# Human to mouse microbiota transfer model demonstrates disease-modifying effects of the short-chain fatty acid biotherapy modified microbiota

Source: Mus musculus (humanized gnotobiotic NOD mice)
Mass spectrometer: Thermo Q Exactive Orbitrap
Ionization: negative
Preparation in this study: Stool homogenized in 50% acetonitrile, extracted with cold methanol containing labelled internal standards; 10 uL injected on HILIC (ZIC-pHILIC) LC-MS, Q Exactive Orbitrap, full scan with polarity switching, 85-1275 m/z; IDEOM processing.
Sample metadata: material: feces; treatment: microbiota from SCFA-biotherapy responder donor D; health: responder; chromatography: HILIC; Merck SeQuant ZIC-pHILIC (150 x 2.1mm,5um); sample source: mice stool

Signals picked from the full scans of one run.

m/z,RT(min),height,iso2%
481.3340,3.09,4.2e6,-
453.3943,3.10,9.7e6,-
495.3503,3.10,6.3e6,-
493.3350,3.12,1.3e7,-
491.3194,3.12,6.4e6,-
465.3038,3.13,5.4e7,-
479.3193,3.13,9.5e6,-
467.3212,3.13,7.4e6,-
477.3037,3.15,1.1e7,-
475.2884,3.15,3.3e6,-
454.3974,3.15,3.1e6,-
439.3787,3.16,5.1e6,-
451.3786,3.18,8.8e6,-
563.3343,3.18,6.5e6,-
509.3286,3.18,4.2e6,-
423.3476,3.18,4.1e6,-
507.3135,3.19,6.3e6,-
337.3111,3.19,5.7e6,-
425.3631,3.21,7.6e6,-
381.3369,3.21,6.1e6,-
482.3018,3.21,5.7e6,-
483.3143,3.22,2.0e7,-
311.2955,3.25,8.0e6,-
365.3420,3.25,6.5e6,-
308.2677,3.25,5.4e6,-
566.3516,3.25,4.0e6,-
481.2986,3.27,1.9e7,-
331.2644,3.27,1.9e7,-
552.3359,3.27,4.9e6,-
281.2069,3.28,4.5e6,-
523.3050,3.28,4.2e6,-
309.2799,3.30,2.8e7,-
509.2879,3.30,1.5e7,-
494.2961,3.30,9.5e6,-
495.3081,3.30,8.1e6,-
283.2647,3.31,1.9e8,-
327.2327,3.31,1.9e8,-
305.2486,3.31,9.5e7,-
329.2488,3.31,7.0e7,-
281.2741,3.31,6.9e6,-
